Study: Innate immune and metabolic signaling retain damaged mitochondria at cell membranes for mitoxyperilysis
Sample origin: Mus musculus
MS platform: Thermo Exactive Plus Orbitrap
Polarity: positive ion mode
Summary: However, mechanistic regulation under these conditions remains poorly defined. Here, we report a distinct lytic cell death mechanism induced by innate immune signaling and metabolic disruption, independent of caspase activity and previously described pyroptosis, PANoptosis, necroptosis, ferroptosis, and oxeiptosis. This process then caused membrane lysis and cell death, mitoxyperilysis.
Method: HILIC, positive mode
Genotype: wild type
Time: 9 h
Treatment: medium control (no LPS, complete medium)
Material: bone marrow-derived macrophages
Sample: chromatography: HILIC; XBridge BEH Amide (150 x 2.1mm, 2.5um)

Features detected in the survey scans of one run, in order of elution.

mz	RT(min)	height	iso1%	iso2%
60.0446	18.83	1.3e6	-	-
524.9624	18.83	4.8e5	-	-
492.9596	18.83	4.6e5	-	-
364.0459	18.83	4.4e5	-	-
608.9902	18.83	2.9e5	-	-
656.9472	18.87	5.2e5	-	-
271.9723	18.87	4.4e5	-	-
749.9890	18.87	3.3e5	-	-
528.0527	18.87	3.1e5	-	-
879.1399	18.87	2.7e5	-	-
469.1273	18.91	3.3e6	19	-
551.1309	18.91	2.4e6	16	-
633.1324	18.91	2.0e6	20	-
387.1240	18.91	1.9e6	18	-
715.1349	18.91	1.5e6	35	-
293.0347	18.91	1.4e6	-	-
343.1602	18.91	1.4e6	-	-
315.0166	18.91	9.6e5	-	-
336.9985	18.91	8.9e5	-	-
271.0532	18.91	7.1e5	-	-
797.1372	18.91	7.0e5	42	-
304.9999	18.91	6.9e5	-	-
283.0183	18.91	5.5e5	-	-
501.0049	18.91	5.5e5	-	-
583.0071	18.91	5.3e5	-	-
572.9906	18.91	3.5e5	-	-
665.0101	18.91	3.3e5	-	-
353.0045	18.95	2.2e6	-	-
365.1422	18.95	1.5e6	17	-
567.9882	18.95	4.8e5	-	-
702.9721	18.95	4.3e5	-	-
626.4845	18.95	4.1e5	-	-
326.9818	18.95	3.4e5	-	-
299.0083	18.95	3.1e5	-	-
419.9915	18.95	2.9e5	-	-
842.9755	18.99	6.8e5	-	-
576.1116	18.99	4.2e5	-	-
526.9877	18.99	3.0e5	-	-
866.9770	18.99	2.4e5	-	-
104.1069	19.02	1.0e6	-	-
251.0318	19.02	6.0e5	-	-
625.0033	19.02	4.8e5	-	-
517.0985	19.06	6.0e5	-	-
646.9857	19.06	6.0e5	-	-
456.9649	19.06	5.8e5	-	-
457.0769	19.06	4.5e5	-	-
690.9487	19.06	4.0e5	-	-
282.0549	19.06	3.6e5	-	-
681.1027	19.06	3.5e5	-	-
596.4742	19.06	3.5e5	-	-
91.6218	19.06	2.8e5	-	-
444.9673	19.06	2.7e5	-	-
260.0737	19.06	2.6e5	-	-
331.1103	19.10	2.6e6	12	-
353.0922	19.10	1.4e6	11	-
309.1284	19.10	9.8e5	-	-
435.0952	19.10	9.8e5	-	-
538.9685	19.10	7.0e5	-	-
705.9883	19.10	6.0e5	-	-
599.1012	19.10	5.7e5	-	-
684.0060	19.10	5.6e5	-	-
620.9700	19.10	5.1e5	-	-
763.1052	19.10	4.9e5	-	-
662.0257	19.10	4.5e5	-	-
236.0031	19.10	3.7e5	-	-
228.9833	19.10	2.9e5	-	-
276.1660	19.10	2.6e5	-	-
105.0204	19.14	4.7e5	-	-
467.9963	19.14	3.1e5	-	-
340.9822	19.14	2.4e5	-	-
374.9618	19.17	7.7e5	-	-
385.9929	19.17	5.7e5	-	-
308.1208	19.17	4.5e5	-	-
330.1026	19.17	4.3e5	-	-
104.9636	19.17	4.3e5	-	-
362.9643	19.17	3.6e5	-	-
200.9745	19.17	3.6e5	-	-
280.9614	19.17	2.6e5	-	-
83.0854	19.21	1.2e6	-	-
743.0843	19.21	1.1e6	95	-
221.9875	19.21	1.1e6	-	-
750.4101	19.21	8.8e5	91	-
757.7377	19.21	8.5e5	89	-
303.9900	19.21	8.0e5	-	-
286.1391	19.21	2.9e5	-	-
353.0800	19.21	2.7e5	-	-
435.0832	19.21	2.5e5	-	-
227.1135	19.25	6.0e5	-	-
268.8834	19.25	4.5e5	-	-
271.0769	19.25	4.3e5	-	-
249.0950	19.25	4.1e5	-	-
766.0612	19.25	4.0e5	-	-
810.0252	19.25	3.7e5	-	-
164.9953	19.25	3.5e5	-	-
104.9641	19.25	3.5e5	-	-
214.0213	19.25	2.9e5	-	-
788.0438	19.25	2.8e5	-	-
617.9855	19.29	1.4e6	-	-
546.2026	19.29	8.9e5	21	-
650.1859	19.29	8.8e5	18	-
204.0865	19.29	7.2e5	-	-
200.0057	19.29	6.6e5	-	-
222.0969	19.29	3.5e5	-	-
138.0549	19.29	3.3e5	-	-
689.4996	19.29	2.9e5	-	-
672.1683	19.29	2.6e5	-	-
164.1390	19.29	2.4e5	-	-
535.9841	19.33	1.7e6	-	-
699.9880	19.33	9.9e5	-	-
258.9796	19.33	5.1e5	-	-
178.0238	19.33	3.9e5	-	-
453.9806	19.36	2.5e6	8	-
291.1290	19.36	1.2e6	-	-
289.1613	19.36	5.5e5	-	-
270.1416	19.36	5.1e5	-	-
607.4981	19.36	3.9e5	-	-
487.9948	19.36	3.2e5	-	-
374.1266	19.36	3.1e5	-	-
648.4988	19.36	3.0e5	-	-
202.9690	19.36	2.8e5	-	-
431.9152	19.36	2.7e5	-	-
509.9770	19.36	2.6e5	-	-
371.9773	19.40	3.5e6	8	-
124.9374	19.40	1.5e6	-	-
313.1109	19.40	1.2e6	-	-
278.9532	19.40	9.9e5	-	-
335.0928	19.40	8.2e5	-	-
248.1598	19.40	7.3e5	-	-
357.0749	19.40	6.0e5	-	-
863.9931	19.40	3.5e5	-	-
654.2450	19.40	3.1e5	-	-
311.1430	19.40	3.1e5	-	-
292.1235	19.40	2.8e5	-	-
730.5011	19.40	2.5e5	-	-
292.9588	19.44	1.5e6	-	-
343.2105	19.44	9.7e5	-	-
781.9906	19.44	6.6e5	24	-
566.4964	19.44	4.3e5	-	-
466.0127	19.44	3.8e5	-	-
536.9877	19.44	2.7e5	-	-
197.0007	19.44	2.7e5	-	-
528.1916	19.44	2.6e5	-	-
327.9301	19.48	3.2e5	-	-
156.0419	19.48	2.8e5	-	-
284.8883	19.48	2.4e5	-	-
164.0081	19.52	3.5e6	-	-
128.9534	19.52	2.5e6	-	-
120.9660	19.52	1.5e6	-	-
167.9795	19.52	4.1e5	-	-
305.9482	19.52	3.6e5	-	-
226.9875	19.55	1.0e6	-	-
178.9925	19.55	3.0e5	-	-
236.9977	19.59	7.1e5	-	-
262.1505	19.59	6.8e5	-	-
290.0838	19.59	5.7e5	-	-
261.1553	19.59	4.0e5	-	-
284.1323	19.59	3.7e5	-	-
358.1210	19.59	3.7e5	-	-
312.0656	19.59	3.3e5	-	-
283.1367	19.59	2.6e5	-	-
701.0844	19.63	3.3e6	22	-
723.0665	19.63	2.1e6	24	-
124.0869	19.63	1.1e6	-	-
805.0692	19.63	9.0e5	25	-
308.0804	19.63	6.6e5	-	-
669.0772	19.63	5.5e5	-	-
691.0579	19.63	5.0e5	-	-
414.0296	19.63	3.9e5	-	-
887.0720	19.63	3.5e5	-	-
578.0356	19.63	3.3e5	-	-
428.1752	19.63	3.0e5	-	-
268.1022	19.63	3.0e5	-	-
713.0402	19.63	3.0e5	-	-
450.1573	19.63	2.9e5	-	-
619.0364	19.63	2.8e5	-	-
216.0839	19.63	2.7e5	-	-
142.0263	19.71	2.0e6	-	-
320.1296	19.71	3.3e5	-	-
330.0721	19.71	3.1e5	-	-
276.1659	19.75	1.3e6	11	-
370.0513	19.75	5.4e5	-	-
402.1326	19.75	4.8e5	-	-
298.1478	19.75	4.6e5	-	-
870.7844	19.79	2.9e5	-	-
881.7756	19.79	2.8e5	-	-
749.2787	19.83	2.1e6	31	9
246.1555	19.83	1.0e6	-	-
256.1262	19.83	1.0e6	10	-
200.0404	19.83	9.2e5	-	-
610.1933	19.83	7.5e5	-	-
793.2433	19.83	4.8e5	-	-
360.1108	19.83	3.8e5	-	-
851.4025	19.83	2.8e5	-	-
442.1139	19.83	2.6e5	-	-
268.1376	19.83	2.5e5	-	-
528.1917	19.83	2.4e5	-	-
234.1444	19.87	2.1e6	11	-
427.0942	19.87	1.9e6	16	11
449.0763	19.87	1.6e6	12	-
471.0583	19.87	6.7e5	-	-
278.1079	19.87	4.8e5	-	-
493.0403	19.87	3.0e5	-	-
638.0506	19.91	9.3e5	15	-
720.0532	19.91	3.6e5	-	-
293.9987	19.91	3.5e5	-	-
344.2139	19.91	2.4e5	-	-
392.0423	19.94	3.7e6	11	-
168.9635	19.94	3.0e6	-	-
474.0456	19.94	2.6e6	11	-
556.0480	19.94	1.4e6	17	-
304.1606	19.94	1.3e6	-	-
155.9741	19.94	1.0e6	-	-
278.9531	19.94	7.3e5	-	-
360.9559	19.94	4.8e5	-	-
197.0006	19.94	4.0e5	-	-
458.1736	19.94	3.4e5	-	-
326.1424	19.94	3.2e5	-	-
351.0405	19.94	3.1e5	-	-
347.9950	19.94	2.9e5	-	-
527.1571	19.94	2.4e5	-	-
288.0575	19.98	6.0e5	-	-
326.0131	19.98	5.4e5	-	-
433.0440	19.98	2.9e5	-	-
482.1972	20.02	1.6e6	16	-
504.1793	20.02	1.5e6	16	-
526.1613	20.02	4.9e5	-	-
275.1706	20.06	1.6e6	10	-
297.1525	20.06	5.1e5	-	-
401.1373	20.06	4.8e5	-	-
424.2041	20.06	2.7e5	-	-
124.0732	20.06	2.5e5	-	-
140.0681	20.10	1.6e6	6	-
276.1546	20.10	5.5e5	-	-
319.1343	20.10	5.2e5	-	-
229.0497	20.10	3.7e5	-	-
717.7025	20.14	3.1e5	153	-
359.2027	20.14	2.9e5	-	-
634.6897	20.14	2.5e5	-	-
270.1416	20.18	3.7e5	-	-
290.1451	20.18	2.8e5	-	-
504.2146	20.22	2.8e5	-	-
284.1321	20.26	1.1e6	-	-
482.2326	20.26	8.8e5	-	-
325.1584	20.26	2.9e5	-	-
254.1218	20.26	2.6e5	-	-
460.2505	20.30	2.2e6	16	-
178.0586	20.30	2.0e6	-	-
146.9816	20.30	1.7e6	-	-
748.2948	20.30	1.7e6	33	-
240.1313	20.30	1.1e6	-	-
102.0913	20.30	6.6e5	-	-
359.1234	20.30	2.8e5	-	-
232.1399	20.34	2.9e6	10	-
303.1766	20.34	1.8e6	10	-
248.1599	20.34	1.3e6	12	-
389.1202	20.34	8.6e5	-	-
272.0169	20.34	5.4e5	-	-
222.0288	20.34	5.3e5	-	-
464.2341	20.34	2.9e5	-	-
298.1364	20.38	1.8e6	12	-
120.1018	20.38	8.6e5	-	-
432.2265	20.38	4.1e5	-	-
223.0743	20.38	3.7e5	-	-
364.0643	20.38	3.3e5	-	-
201.1232	20.38	3.2e5	-	-
253.1152	20.38	2.9e5	-	-
401.2148	20.38	2.6e5	-	-
262.1753	20.42	1.4e6	11	-
205.1180	20.42	9.2e5	9	-
532.1866	20.46	1.9e6	18	-
260.1710	20.46	1.5e6	9	-
124.9997	20.46	6.7e5	-	-
185.0703	20.46	6.1e5	-	-
572.6757	20.46	5.5e5	89	-
554.1676	20.46	4.3e5	-	-
228.1338	20.46	4.3e5	11	-
231.1334	20.46	3.8e5	-	-
213.1231	20.46	3.6e5	-	-
541.2976	20.46	3.6e5	-	-
261.0873	20.46	2.9e5	-	-
708.2530	20.50	3.8e6	31	8
204.0864	20.50	1.3e6	7	-
138.0549	20.50	1.1e6	11	-
547.2829	20.50	7.6e5	29	-
222.0968	20.50	7.1e5	-	-
384.1489	20.50	4.5e5	-	-
241.0306	20.50	4.4e5	-	-
144.0654	20.50	2.4e5	-	-
289.1610	20.54	3.0e6	9	-
598.2442	20.54	6.7e5	-	-
546.2024	20.54	6.1e5	21	-
184.0081	20.54	2.5e5	-	-
140.0018	20.58	2.4e6	4	-
98.9752	20.58	1.0e6	-	-
158.0123	20.58	8.9e5	-	-
181.0283	20.58	6.7e5	-	-
274.0914	20.58	5.7e5	15	-
292.1019	20.58	2.9e5	-	-
142.1226	20.62	1.1e6	-	-
446.2347	20.62	7.4e5	17	-
444.0306	20.62	4.1e5	-	-
690.2422	20.62	3.3e5	41	-
428.0357	20.66	4.1e5	-	-
428.2605	20.66	4.0e5	21	-
86.0963	20.66	2.6e5	-	-
234.1444	20.70	3.8e6	9	-
348.0693	20.70	1.6e6	13	-
148.0603	20.70	6.6e5	-	-
551.3019	20.70	2.9e5	-	-
424.1916	20.70	2.5e5	-	-
389.6871	20.70	2.5e5	-	-
657.2332	20.74	2.1e6	24	6
290.1451	20.74	1.4e6	11	-
147.0763	20.74	4.7e5	-	-
272.1710	20.74	4.1e5	-	-
98.9839	20.74	3.2e5	-	-
400.1439	20.74	2.8e5	-	-
187.1076	20.74	2.5e5	-	-
247.0932	20.74	2.5e5	-	-
110.0712	20.78	2.2e6	7	-
188.1153	20.78	1.1e6	-	-
130.0498	20.78	6.5e5	-	-
132.0767	20.78	5.4e5	-	-
242.1259	20.78	4.1e5	-	-
345.0771	20.82	2.1e6	12	-
262.0500	20.82	9.4e5	6	-
170.0922	20.82	7.3e5	8	-
129.1021	20.82	4.9e5	-	-
147.1127	20.82	4.3e5	-	-
111.0552	20.82	3.8e5	-	-
240.1313	20.82	3.4e5	-	-
300.6515	20.82	3.3e5	-	-
84.0807	20.82	2.8e5	-	-
115.1229	20.82	2.7e5	-	-
484.2759	20.85	1.3e6	25	-
242.6414	20.85	9.3e5	19	-
262.1391	20.85	8.9e5	11	-
200.1392	20.85	4.1e5	-	-
170.1286	20.85	3.2e5	-	-
366.1384	20.90	1.5e6	-	-
784.2818	20.90	1.2e6	68	-
143.1178	20.94	2.8e5	-	-
261.1551	20.98	3.8e6	10	-
796.9039	20.98	3.8e5	108	-
108.0555	20.98	3.5e5	-	-
244.1650	21.02	5.2e5	15	-
885.8212	21.02	3.1e5	68	-
828.0865	21.06	3.5e6	4	-
827.9195	21.06	2.2e6	131	-
828.4208	21.06	2.1e6	-	-
710.0754	21.06	1.1e6	-	-
709.9322	21.06	1.0e6	-	-
710.2186	21.06	8.8e5	-	-
827.7525	21.06	8.7e5	78	-
831.7501	21.06	7.9e5	-	-
709.7889	21.06	7.8e5	-	-
831.5833	21.06	5.6e5	134	-
832.0849	21.06	4.9e5	-	-
710.3614	21.06	4.1e5	-	-
713.0724	21.06	3.5e5	-	-
823.7596	21.06	2.8e5	-	-
783.7899	21.10	2.5e5	-	-
155.9741	21.14	2.0e6	-	-
197.0006	21.14	8.9e5	-	-
440.1865	21.14	8.7e5	18	-
742.1287	21.14	7.8e5	47	-
741.8780	21.14	4.9e5	113	-
312.1770	21.26	5.4e5	13	-
186.0776	21.26	3.4e5	-	-
790.2399	21.30	1.7e6	-	-
790.0729	21.30	1.3e6	116	-
790.5741	21.30	1.0e6	-	-
677.4921	21.30	8.0e5	-	-
677.3488	21.30	5.9e5	-	-
789.9055	21.30	5.1e5	-	-
673.2748	21.30	5.0e5	-	-
677.6356	21.30	4.5e5	-	-
677.7788	21.30	4.0e5	-	-
659.2604	21.30	3.6e5	-	-
315.2018	21.30	3.3e5	17	-
791.9067	21.34	5.4e5	107	-
792.0739	21.34	5.1e5	85	-
865.3079	21.38	4.4e5	68	-
586.2808	21.38	3.3e5	-	-
293.6437	21.38	3.3e5	25	-
308.6307	21.42	2.6e6	-	-
616.2539	21.42	2.6e6	25	-
892.2873	21.42	1.6e6	34	12
204.0864	21.42	1.1e6	-	-
708.2533	21.42	5.5e5	-	-
222.0968	21.42	3.6e5	-	-
145.0495	21.42	2.4e5	-	-
232.1399	21.46	3.0e6	8	-
870.3049	21.46	1.6e6	39	10
307.1491	21.46	3.5e5	-	-
852.2941	21.46	2.5e5	34	-
308.0902	21.50	1.2e6	-	-
602.2392	21.50	5.0e5	-	-
510.1932	21.54	2.7e5	44	-
284.1709	21.58	4.2e5	13	-
